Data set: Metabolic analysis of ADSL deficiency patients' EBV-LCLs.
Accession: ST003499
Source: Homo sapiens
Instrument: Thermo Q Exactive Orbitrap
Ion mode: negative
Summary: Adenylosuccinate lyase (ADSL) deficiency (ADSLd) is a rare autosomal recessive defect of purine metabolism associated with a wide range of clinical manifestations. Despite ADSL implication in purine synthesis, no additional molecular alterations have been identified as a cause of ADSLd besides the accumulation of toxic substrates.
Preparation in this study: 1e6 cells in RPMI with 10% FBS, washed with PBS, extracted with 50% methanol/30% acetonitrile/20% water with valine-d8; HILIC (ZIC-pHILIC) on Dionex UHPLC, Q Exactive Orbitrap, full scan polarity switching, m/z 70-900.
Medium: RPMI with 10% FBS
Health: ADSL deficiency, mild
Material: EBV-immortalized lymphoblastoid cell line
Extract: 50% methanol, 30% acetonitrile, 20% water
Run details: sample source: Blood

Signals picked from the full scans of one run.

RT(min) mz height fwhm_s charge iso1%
10.69 321.088 1.8e5 11 - -
10.69 229.072 1.7e5 52 - -
10.69 146.068 1.6e5 5 - -
10.69 304.061 1.5e5 15 - -
10.69 517.165 1.2e5 11 - -
10.69 338.067 1.1e5 10 - -
10.69 260.089 8.8e4 9 - -
10.69 143.046 8.6e4 11 - -
10.69 171.077 8.0e4 10 - -
10.71 497.095 4.7e5 13 1 19
10.71 305.045 2.7e5 10 - -
10.71 519.076 1.9e5 18 - -
10.71 170.046 1.3e5 13 - -
10.71 262.087 1.2e5 15 - -
10.71 688.113 9.7e4 9 - -
10.71 169.123 8.4e4 14 - -
10.71 198.023 8.3e4 15 - -
10.71 216.099 5.0e4 6 - -
10.73 87.009 4.5e5 108 - -
10.73 293.099 4.0e5 10 - -
10.73 475.112 3.8e5 14 1 11
10.73 189.041 1.8e5 38 - -
10.73 357.135 1.6e5 14 - -
10.73 144.067 1.5e5 14 - -
10.73 484.117 1.4e5 10 - -
10.73 666.130 1.2e5 8 - -
10.73 186.026 1.1e5 8 - -
10.73 188.963 1.0e5 9 - -
10.73 153.533 8.2e4 10 - -
10.73 322.072 4.9e4 11 - -
10.75 191.020 4.7e5 11 - -
10.75 809.157 3.9e5 9 1 31
10.75 71.014 2.5e5 10 - -
10.75 306.132 1.5e5 13 - -
10.75 131.013 1.0e5 37 - -
10.75 183.971 9.4e4 10 - -
10.75 306.018 8.2e4 15 - -
10.75 141.020 4.5e4 14 - -
10.77 146.028 5.4e5 13 - -
10.77 146.062 3.8e5 13 - -
10.77 202.003 3.7e5 13 - -
10.77 245.971 1.8e5 13 - -
10.77 331.046 1.3e5 10 - -
10.77 528.081 1.2e5 8 - -
10.77 157.014 9.0e4 8 - -
10.77 128.029 7.8e4 8 - -
10.77 488.162 6.6e4 11 - -
10.77 73.570 4.4e4 10 - -
10.79 146.036 2.1e5 13 - -
10.79 506.100 1.8e5 10 - -
10.79 831.140 1.6e5 10 - -
10.79 145.998 1.1e5 8 - -
10.79 184.002 9.5e4 9 - -
10.79 250.094 9.5e4 10 - -
10.79 102.060 4.7e4 9 - -
10.81 208.020 3.6e5 19 - -
10.81 125.900 3.5e5 21 - -
10.81 261.073 2.8e5 10 - -
10.81 243.062 2.5e5 10 - -
10.81 242.104 1.2e5 21 - -
10.81 205.072 8.2e4 16 - -
10.81 201.981 7.3e4 10 - -
10.81 266.005 7.0e4 11 - -
10.81 160.949 5.8e4 6 - -
10.81 353.028 5.5e4 13 - -
10.81 145.902 5.4e4 11 - -
10.83 359.045 2.4e5 14 - -
10.83 684.086 1.4e5 16 - -
10.83 397.989 1.3e5 9 - -
10.83 329.125 7.5e4 23 - -
10.83 264.161 6.4e4 50 - -
10.83 257.067 6.3e4 8 - -
10.83 259.082 5.7e4 16 - -
10.86 273.992 2.2e5 10 - -
10.86 241.996 7.2e4 15 - -
10.86 245.067 7.1e4 23 - -
10.86 261.029 6.8e4 8 - -
10.86 255.088 5.9e4 51 - -
10.86 562.037 4.4e4 14 - -
10.88 225.100 1.7e5 10 - -
10.88 350.041 1.3e5 13 - -
10.88 94.993 1.2e5 9 - -
10.88 411.090 9.1e4 11 - -
10.88 313.985 8.7e4 5 - -
10.88 243.087 8.7e4 25 - -
10.88 231.023 7.0e4 5 - -
10.88 236.031 6.8e4 8 - -
10.88 269.103 6.7e4 13 - -
10.88 94.990 5.7e4 8 - -
10.88 108.046 4.9e4 48 - -
10.88 219.209 4.8e4 10 - -
10.90 267.072 2.5e5 14 - -
10.90 154.062 1.3e5 11 - -
10.90 117.929 6.9e4 10 - -
10.90 283.079 5.9e4 8 - -
10.90 170.090 5.0e4 11 - -
10.90 94.972 4.9e4 8 - -
10.92 116.929 5.2e5 13 - -
10.92 173.957 4.3e5 10 1 15
10.92 252.884 1.4e5 10 - -
10.92 254.882 1.4e5 11 - -
10.92 313.931 8.6e4 9 - -
10.92 334.897 6.9e4 5 - -
10.92 283.155 6.1e4 10 - -
10.92 372.023 5.8e4 9 - -
10.92 146.966 5.7e4 6 - -
10.92 196.903 5.0e4 8 - -
10.92 247.083 4.8e4 13 - -
10.94 232.925 4.5e5 8 - -
10.94 174.955 3.1e5 10 - -
10.94 228.932 2.3e5 9 - -
10.94 272.884 1.2e5 11 - -
10.94 200.986 1.1e5 29 - -
10.94 208.935 1.0e5 10 - -
10.94 188.939 1.0e5 11 - -
10.94 94.978 8.2e4 14 - -
10.94 187.098 7.8e4 57 - -
10.94 206.950 7.8e4 8 - -
10.94 294.904 7.5e4 8 - -
10.94 155.947 6.4e4 8 - -
10.94 233.924 6.1e4 8 - -
10.94 210.932 4.4e4 6 - -
10.94 250.037 4.4e4 9 - -
10.94 311.114 4.3e4 21 - -
10.96 73.030 4.9e5 8 - -
10.96 112.986 4.0e5 106 - -
10.96 195.906 1.5e5 14 - -
10.96 205.832 1.0e5 39 - -
10.96 94.978 8.6e4 10 - -
10.96 193.018 6.0e4 9 - -
10.96 277.145 5.1e4 29 - -
10.96 216.831 4.6e4 6 - -
10.98 235.954 2.4e5 13 - -
10.98 299.969 1.0e5 9 - -
10.98 180.813 4.8e4 16 - -
10.98 193.035 4.4e4 14 - -
10.98 126.020 4.1e4 28 - -
11.00 114.020 5.1e5 8 - -
11.00 175.061 4.1e5 117 - -
11.00 194.005 3.4e5 11 - -
11.00 259.977 2.5e5 9 - -
11.00 483.078 7.2e4 6 - -
11.00 383.973 6.8e4 5 - -
11.00 260.129 5.7e4 14 - -
11.00 365.941 5.6e4 9 - -
11.00 301.066 5.2e4 9 - -
11.00 269.140 5.0e4 45 - -
11.00 299.114 4.6e4 9 - -
11.00 310.994 4.5e4 15 - -
11.00 200.174 4.5e4 23 - -
11.00 208.098 4.4e4 16 - -
11.00 130.059 4.2e4 29 - -
11.00 83.014 4.1e4 13 - -
11.02 305.996 2.2e5 9 - -
11.02 309.032 2.0e5 9 - -
11.02 191.056 1.8e5 78 - -
11.02 160.061 1.6e5 13 - -
11.02 331.014 1.3e5 6 - -
11.02 217.072 9.6e4 33 - -
11.02 371.007 8.2e4 6 - -
11.02 315.058 8.1e4 10 - -
11.02 442.070 7.7e4 5 - -
11.02 227.981 6.7e4 5 - -
11.02 131.988 5.8e4 9 - -
11.02 257.067 4.9e4 5 - -
11.02 461.097 4.3e4 8 - -
11.05 78.959 2.3e5 6 - -
11.05 187.988 1.5e5 11 - -
11.05 82.030 9.6e4 77 - -
11.05 143.916 9.5e4 49 - -
11.05 216.013 8.5e4 14 - -
11.05 217.008 8.5e4 11 - -
11.05 343.118 7.3e4 9 - -
11.05 205.961 4.6e4 6 - -
11.05 514.080 4.3e4 6 - -
11.07 191.020 1.6e5 10 - -
11.07 169.051 5.5e4 19 - -
11.07 181.087 4.8e4 10 - -
11.09 73.030 4.4e5 8 - -
11.09 337.079 2.7e5 10 - -
11.09 133.027 2.2e5 13 - -
11.09 95.962 1.9e5 5 - -
11.09 131.083 1.7e5 14 - -
11.09 359.061 1.4e5 9 - -
11.09 156.030 1.0e5 28 - -
11.09 128.072 6.0e4 44 - -
11.11 132.034 3.4e5 14 - -
11.11 315.097 2.2e5 9 - -
11.11 132.014 2.2e5 9 - -
11.11 213.017 1.1e5 12 - -
11.11 132.018 8.5e4 10 - -
11.11 489.143 7.7e4 14 - -
11.11 520.145 7.6e4 7 - -
11.11 132.073 7.6e4 7 - -
11.11 262.145 6.5e4 73 - -
11.11 332.004 6.1e4 62 - -
11.11 137.001 5.0e4 11 - -
11.11 163.077 5.0e4 21 - -
11.13 154.028 4.3e5 16 - -
11.13 132.025 3.7e5 13 - -
